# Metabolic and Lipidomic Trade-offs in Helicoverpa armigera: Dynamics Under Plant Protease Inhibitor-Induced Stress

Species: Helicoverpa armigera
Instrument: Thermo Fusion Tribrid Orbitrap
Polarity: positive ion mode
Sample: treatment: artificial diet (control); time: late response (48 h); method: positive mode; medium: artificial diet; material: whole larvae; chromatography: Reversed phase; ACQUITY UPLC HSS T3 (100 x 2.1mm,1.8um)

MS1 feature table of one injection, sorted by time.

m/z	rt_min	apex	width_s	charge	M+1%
405.372	7.20	4.1e4	24	-	-
407.367	7.20	4.1e4	20	-	-
229.195	7.20	4.0e4	11	-	-
818.531	7.20	4.0e4	9	-	-
340.348	7.20	3.8e4	64	-	-
796.510	7.20	3.8e4	13	-	-
770.497	7.20	3.7e4	34	-	-
462.394	7.23	3.4e5	11	1	26
558.437	7.23	3.1e5	11	1	41
525.298	7.23	2.9e5	11	1	32
593.478	7.23	1.6e5	31	1	38
593.286	7.23	1.4e5	9	1	30
966.630	7.23	1.2e5	13	1	56
796.549	7.23	1.2e5	22	1	49
434.381	7.23	9.2e4	11	-	-
582.473	7.23	7.4e4	13	1	43
745.535	7.23	6.4e4	18	1	47
637.502	7.23	4.6e4	18	-	-
729.261	7.23	4.4e4	7	-	-
400.342	7.23	4.1e4	13	-	-
465.357	7.23	4.1e4	34	-	-
425.378	7.23	3.8e4	20	-	-
449.285	7.26	5.4e5	27	-	-
638.499	7.26	5.3e5	47	1	40
637.468	7.26	7.3e4	11	2	68
642.531	7.26	6.2e4	42	-	-
342.336	7.26	5.9e4	14	-	-
552.328	7.26	5.4e4	22	-	-
511.360	7.26	4.5e4	22	-	-
243.210	7.26	4.4e4	11	-	-
261.221	7.26	4.3e4	22	-	-
656.510	7.26	4.2e4	24	-	-
624.483	7.29	5.4e5	27	1	40
723.552	7.29	1.4e5	14	1	57
324.235	7.29	1.2e5	13	-	-
794.533	7.29	7.1e4	24	1	42
565.386	7.29	4.1e4	9	-	-
775.532	7.29	3.9e4	40	-	-
482.384	7.29	3.7e4	22	-	-
748.512	7.29	3.7e4	20	-	-
397.271	7.32	2.9e5	18	1	23
443.268	7.32	1.9e5	20	1	25
801.576	7.32	1.7e5	13	1	47
456.460	7.32	1.2e5	20	-	-
883.607	7.32	8.6e4	13	1	67
876.802	7.32	8.1e4	45	1	61
774.573	7.32	8.0e4	45	1	45
874.786	7.32	5.8e4	36	1	54
754.547	7.32	5.7e4	18	-	-
559.472	7.32	5.3e4	33	-	-
936.618	7.32	4.6e4	31	-	-
937.716	7.32	4.3e4	40	-	-
707.558	7.32	4.1e4	25	-	-
450.288	7.35	1.3e5	25	-	-
437.341	7.35	8.8e4	14	-	-
742.637	7.35	7.1e4	16	1	42
381.283	7.35	6.1e4	14	-	-
517.272	7.35	5.0e4	14	-	-
507.243	7.35	4.8e4	14	-	-
1053.717	7.35	4.7e4	11	1	68
936.714	7.35	4.5e4	49	-	-
359.315	7.38	6.7e5	18	1	24
1058.672	7.38	6.0e5	16	1	63
341.305	7.38	4.9e5	18	1	23
511.255	7.38	1.4e5	20	1	28
376.342	7.38	1.3e5	16	1	27
899.505	7.38	9.4e4	16	-	-
579.243	7.41	8.4e4	24	1	27
791.563	7.41	7.6e4	36	-	-
537.298	7.41	6.3e4	18	-	-
533.237	7.41	4.3e4	20	-	-
559.361	7.41	3.6e4	22	-	-
1080.655	7.44	6.3e4	22	1	78
593.442	7.44	6.2e4	13	-	-
502.410	7.44	5.0e4	22	-	-
948.620	7.47	7.1e4	13	-	-
781.557	7.47	5.3e4	14	-	-
336.326	7.50	2.2e5	20	1	25
703.526	7.50	1.8e5	11	1	45
790.560	7.50	1.5e5	34	-	-
832.570	7.50	1.2e5	18	1	54
482.457	7.50	1.2e5	40	1	35
358.308	7.50	1.1e5	11	-	-
571.429	7.50	5.7e4	13	2	79
557.562	7.50	4.3e4	16	-	-
644.428	7.50	3.9e4	11	-	-
670.525	7.50	3.8e4	27	1	57
507.366	7.50	3.6e4	27	-	-
414.357	7.53	1.2e5	15	1	22
423.285	7.53	9.9e4	15	1	23
1022.676	7.53	8.4e4	16	1	64
736.457	7.53	8.1e4	24	1	50
687.481	7.53	3.7e4	44	-	-
298.310	7.53	3.6e4	31	-	-
590.514	7.56	3.4e5	13	1	38
423.358	7.56	1.6e5	16	1	37
445.340	7.56	1.5e5	15	1	25
640.516	7.56	1.0e5	38	1	44
1044.657	7.56	6.2e4	13	1	54
549.416	7.56	5.9e4	15	2	55
435.347	7.56	5.9e4	13	-	-
615.423	7.56	5.8e4	11	-	-
589.483	7.56	5.1e4	24	1	49
605.477	7.56	4.9e4	24	-	-
653.535	7.56	3.9e4	11	-	-
641.550	7.59	2.3e5	11	1	49
788.544	7.59	1.0e5	16	1	51
420.885	7.59	9.0e4	22	-	-
605.530	7.59	8.5e4	7	1	38
699.552	7.59	6.8e4	16	1	47
395.388	7.59	6.6e4	20	-	-
533.381	7.59	6.0e4	18	-	-
333.167	7.59	5.9e4	22	-	-
528.426	7.59	5.6e4	16	-	-
820.547	7.59	5.6e4	13	-	-
527.403	7.59	4.8e4	11	2	60
663.533	7.62	4.0e5	11	1	46
793.579	7.62	8.9e4	15	1	26
498.901	7.62	7.9e4	22	-	-
566.889	7.62	7.5e4	15	-	-
645.471	7.62	5.9e4	27	1	39
634.876	7.62	5.3e4	16	-	-
429.405	7.62	4.3e4	11	-	-
770.534	7.62	4.2e4	35	-	-
492.884	7.62	4.2e4	15	2	47
629.476	7.62	3.7e4	25	-	-
950.636	7.65	2.3e5	9	1	64
955.591	7.65	2.1e5	7	1	53
969.484	7.65	1.9e5	9	-	-
840.573	7.65	1.4e5	7	1	51
675.517	7.65	5.8e4	13	1	46
747.549	7.65	5.1e4	11	-	-
508.472	7.65	5.0e4	15	-	-
665.497	7.65	4.6e4	11	-	-
505.389	7.65	4.6e4	9	-	-
836.541	7.65	4.1e4	15	-	-
426.467	7.68	4.6e5	13	1	31
947.502	7.68	2.7e5	66	1	45
725.568	7.68	2.1e5	15	1	40
677.491	7.68	8.3e4	15	1	49
436.342	7.68	8.0e4	53	-	-
691.512	7.68	5.8e4	20	1	38
639.535	7.68	5.2e4	13	-	-
684.593	7.68	4.4e4	7	-	-
413.266	7.71	8.3e5	46	1	26
621.524	7.71	5.6e5	15	1	43
603.514	7.71	4.8e5	15	1	45
456.368	7.71	1.4e5	11	1	27
439.341	7.71	1.3e5	15	1	24
585.503	7.71	1.1e5	16	1	61
683.572	7.71	9.0e4	15	1	47
337.273	7.71	4.9e4	35	-	-
928.530	7.71	4.9e4	31	-	-
546.346	7.74	8.3e5	13	1	30
942.547	7.74	5.1e5	29	1	52
494.360	7.74	4.2e5	15	1	28
442.335	7.74	2.9e5	20	1	28
279.159	7.74	1.5e5	24	1	15
490.425	7.74	1.3e5	67	-	-
464.317	7.74	1.0e5	18	-	-
563.372	7.74	9.6e4	11	-	-
580.341	7.74	7.4e4	16	-	-
429.240	7.74	6.8e4	47	-	-
897.623	7.74	5.8e4	13	1	56
551.301	7.74	5.3e4	13	-	-
573.283	7.74	4.4e4	16	-	-
1050.683	7.74	4.2e4	15	1	58
607.301	7.77	4.2e5	31	1	33
397.383	7.77	4.0e5	15	1	27
440.446	7.77	2.3e5	18	1	29
295.263	7.77	1.3e5	16	1	18
263.237	7.77	1.2e5	18	1	20
1055.639	7.77	7.1e4	18	1	66
315.195	7.77	5.9e4	29	-	-
565.389	7.77	4.7e4	11	-	-
908.753	7.77	4.3e4	11	1	55
675.289	7.80	2.8e5	33	1	37
312.289	7.80	7.0e4	16	-	-
437.446	7.83	3.1e5	20	1	31
496.376	7.83	2.4e5	15	1	27
497.504	7.83	4.3e4	22	-	-
449.362	7.83	4.0e4	18	-	-
448.378	7.86	5.4e5	15	1	29
259.190	7.86	3.5e5	13	1	17
616.530	7.86	2.0e5	16	1	42
453.334	7.86	1.7e5	16	1	34
388.342	7.86	1.7e5	13	1	27
597.273	7.86	1.0e5	31	-	-
907.510	7.86	1.0e5	29	1	52
241.180	7.86	6.4e4	13	-	-
470.457	7.89	3.8e5	24	1	29
814.559	7.89	2.7e5	38	1	45
409.271	7.89	1.5e5	15	1	23
721.574	7.89	4.8e4	24	1	49
532.384	7.89	3.9e4	18	-	-
763.607	7.89	3.8e4	9	-	-
792.575	7.92	7.7e5	15	1	49
950.635	7.92	5.2e5	13	1	60
828.481	7.92	1.7e5	15	1	56
416.373	7.92	1.4e5	18	1	32
750.528	7.92	6.4e4	13	1	46
472.436	7.92	6.1e4	18	-	-
820.547	7.92	4.4e4	20	-	-
818.532	7.92	3.9e4	18	-	-
796.549	7.95	5.1e5	27	1	47
567.380	7.95	4.8e5	15	1	30
955.591	7.95	3.2e5	13	1	64
545.398	7.95	1.8e5	13	1	34
1036.691	7.95	1.1e5	16	-	-
687.531	7.95	9.8e4	16	1	40
811.264	7.95	8.8e4	33	1	45
665.260	7.95	8.6e4	31	-	-
966.630	7.95	7.5e4	11	1	60
415.335	7.95	6.7e4	13	-	-
354.336	7.95	6.5e4	18	-	-
451.320	7.95	5.4e4	20	-	-
754.502	7.95	4.6e4	26	-	-
598.276	7.95	4.5e4	29	-	-
599.269	7.95	3.8e4	33	-	-
743.277	7.98	1.5e5	31	1	37
971.563	7.98	9.1e4	11	1	51
479.373	7.98	7.7e4	13	1	42
475.318	7.98	7.4e4	16	1	36
879.251	7.98	6.1e4	38	1	37
733.248	7.98	4.8e4	42	1	42
501.355	7.98	4.6e4	15	-	-
738.551	7.98	4.3e4	15	-	-
801.235	7.98	3.9e4	33	-	-
798.565	8.01	6.6e5	22	1	48
368.425	8.01	3.0e5	22	1	24
673.516	8.01	1.3e5	11	1	41
538.423	8.01	4.6e4	15	-	-
423.308	8.01	3.9e4	18	-	-
821.550	8.01	3.8e4	15	-	-
451.498	8.05	3.6e5	16	1	32
437.324	8.05	2.0e5	16	1	21
964.649	8.05	1.8e5	42	1	58
316.321	8.05	7.5e4	13	-	-
593.396	8.05	6.9e4	13	1	46
659.500	8.05	6.3e4	16	1	49
717.629	8.08	7.9e4	13	1	53
776.544	8.08	7.1e4	16	1	60
579.498	8.08	5.5e4	16	1	40
370.368	8.11	4.3e4	11	-	-
541.330	8.11	3.9e4	22	-	-
668.510	8.14	6.3e4	47	-	-
379.357	8.17	4.3e4	16	-	-
415.357	8.17	3.6e4	18	-	-
442.352	8.20	1.5e5	13	1	29
645.496	8.20	1.2e5	18	1	37
507.365	8.20	6.5e4	16	-	-
476.373	8.23	5.4e4	11	-	-
502.410	8.23	4.1e4	25	-	-
428.384	8.26	6.5e4	36	-	-
582.545	8.26	4.2e4	46	-	-
642.436	8.29	1.0e5	13	-	-
568.427	8.29	4.0e4	13	-	-
1197.668	8.32	1.0e5	11	-	-
340.357	8.35	3.7e5	16	1	24
454.461	8.35	2.7e5	13	1	32
1006.661	8.35	2.5e5	20	1	61
454.498	8.35	1.8e5	13	1	30
1011.617	8.35	1.6e5	15	1	61
556.859	8.35	1.1e5	22	-	-
445.288	8.35	1.1e5	31	-	-
367.357	8.35	8.0e4	15	-	-
1027.590	8.35	7.8e4	9	1	42
692.835	8.35	6.7e4	24	-	-
533.842	8.35	6.4e4	97	-	-
422.303	8.35	6.3e4	18	-	-
621.393	8.35	6.1e4	16	-	-
828.809	8.35	6.1e4	7	-	-
306.852	8.35	6.0e4	31	-	-
628.859	8.35	5.9e4	11	-	-
770.851	8.35	5.9e4	11	-	-
347.315	8.35	5.6e4	206	-	-
465.370	8.35	4.5e4	9	-	-
583.549	8.35	4.1e4	7	-	-
608.561	8.35	3.8e4	14	-	-
557.561	8.35	3.8e4	9	-	-
376.259	8.35	3.6e4	22	-	-
288.922	8.38	1.8e5	90	-	-
353.341	8.38	1.5e5	31	1	31
420.885	8.38	1.2e5	103	-	-
484.434	8.38	1.0e5	11	-	-
991.466	8.38	9.5e4	46	1	68
702.863	8.38	9.5e4	14	-	-
970.488	8.38	9.4e4	56	-	-
424.897	8.38	8.4e4	25	-	-
838.838	8.38	6.9e4	5	-	-
1198.336	8.38	6.2e4	11	-	-
492.884	8.38	5.8e4	44	-	-
627.460	8.38	5.7e4	56	-	-
383.331	8.38	5.4e4	9	-	-
375.323	8.38	4.8e4	9	-	-
429.405	8.38	4.8e4	31	-	-
410.856	8.38	4.6e4	85	-	-
422.882	8.38	4.3e4	20	-	-
496.472	8.38	3.9e4	14	-	-
581.397	8.38	3.9e4	9	-	-
613.624	8.38	3.8e4	13	-	-
560.872	8.38	3.8e4	20	-	-
657.470	8.38	3.7e4	20	-	-
520.339	8.44	1.1e5	13	-	-
586.468	8.44	9.1e4	11	-	-
643.434	8.44	8.9e4	20	-	-
435.346	8.44	7.8e4	15	-	-
481.326	8.44	7.3e4	26	-	-
487.650	8.44	6.5e4	31	-	-
484.401	8.44	4.9e4	18	-	-
623.507	8.44	4.2e4	27	-	-
484.530	8.44	3.7e4	16	-	-
705.541	8.47	6.2e5	13	1	41
613.442	8.47	6.1e5	9	1	45
575.467	8.47	6.0e5	9	1	34
737.518	8.47	4.7e5	7	1	26
785.515	8.47	4.7e5	9	1	53
637.441	8.47	4.5e5	7	-	-
727.523	8.47	4.3e5	7	1	34
761.518	8.47	4.3e5	7	-	-
312.326	8.47	4.2e5	13	1	22
783.573	8.47	4.0e5	9	-	-
460.415	8.47	3.6e5	15	1	31
745.523	8.47	3.5e5	9	1	47
756.563	8.47	3.5e5	9	1	38
785.589	8.47	3.5e5	9	-	-
638.499	8.47	3.4e5	11	1	34
787.414	8.47	3.2e5	11	1	49
485.454	8.47	3.1e5	18	-	-
423.304	8.47	3.1e5	9	-	-
666.530	8.47	3.0e5	16	1	41
989.919	8.47	2.6e5	7	1	46
759.501	8.47	2.5e5	7	-	-
679.525	8.47	2.5e5	16	1	44
589.443	8.47	2.2e5	16	-	-
595.493	8.47	2.1e5	13	1	49
732.562	8.47	2.0e5	16	1	38
729.540	8.47	2.0e5	7	-	-
749.504	8.47	1.8e5	7	-	-
780.552	8.47	1.8e5	9	1	37
804.551	8.47	1.8e5	9	-	-
840.573	8.47	1.7e5	13	-	-
597.449	8.47	1.6e5	15	1	44
730.543	8.47	1.6e5	11	-	-
469.510	8.47	1.6e5	15	-	-
700.490	8.47	1.5e5	11	1	22
315.253	8.47	1.4e5	11	-	-
741.551	8.47	1.4e5	13	-	-
1197.334	8.47	1.4e5	16	-	-
652.515	8.47	1.4e5	20	1	39
758.535	8.47	1.4e5	16	1	33
701.508	8.47	1.3e5	7	-	-
365.105	8.47	1.3e5	11	-	-
577.444	8.47	1.3e5	9	-	-
729.410	8.47	1.2e5	9	-	-
522.356	8.47	1.2e5	11	-	-
628.515	8.47	1.2e5	18	-	-
642.531	8.47	1.1e5	13	-	-
631.454	8.47	1.1e5	9	-	-
593.478	8.47	1.1e5	18	-	-
611.426	8.47	1.1e5	7	-	-
788.617	8.47	1.1e5	13	1	44
485.442	8.47	1.1e5	9	-	-
1198.002	8.47	1.0e5	18	-	-
631.434	8.47	1.0e5	7	-	-
638.535	8.47	1.0e5	11	-	-
765.431	8.47	9.6e4	7	-	-
747.421	8.47	9.4e4	7	-	-
425.378	8.47	9.2e4	11	-	-
603.441	8.47	9.2e4	13	-	-
1008.668	8.47	8.8e4	18	-	-
626.499	8.47	8.6e4	11	-	-
723.541	8.47	8.3e4	9	-	-
462.394	8.47	8.1e4	15	-	-
621.471	8.47	7.9e4	15	-	-
352.897	8.47	7.9e4	94	-	-
573.451	8.47	7.5e4	11	-	-
754.547	8.47	7.5e4	7	-	-
591.498	8.47	7.4e4	11	-	-
643.454	8.47	7.2e4	15	-	-
587.471	8.47	6.9e4	11	-	-
334.303	8.47	6.6e4	78	-	-
794.531	8.47	6.5e4	13	-	-
920.719	8.47	6.4e4	9	-	-
549.451	8.47	5.9e4	68	-	-
624.483	8.47	5.9e4	16	-	-
635.427	8.47	5.9e4	7	-	-
637.516	8.47	5.7e4	6	-	-
607.492	8.47	5.5e4	16	-	-
715.536	8.47	5.5e4	20	-	-
629.439	8.47	5.4e4	9	-	-
619.435	8.47	5.1e4	25	-	-
614.498	8.47	5.1e4	7	-	-
631.492	8.47	4.9e4	20	-	-
774.529	8.47	4.7e4	24	-	-
407.368	8.47	4.7e4	7	-	-
691.512	8.47	4.6e4	13	-	-
927.689	8.47	4.6e4	9	-	-
275.200	8.47	4.5e4	41	-	-
394.352	8.47	3.8e4	71	-	-
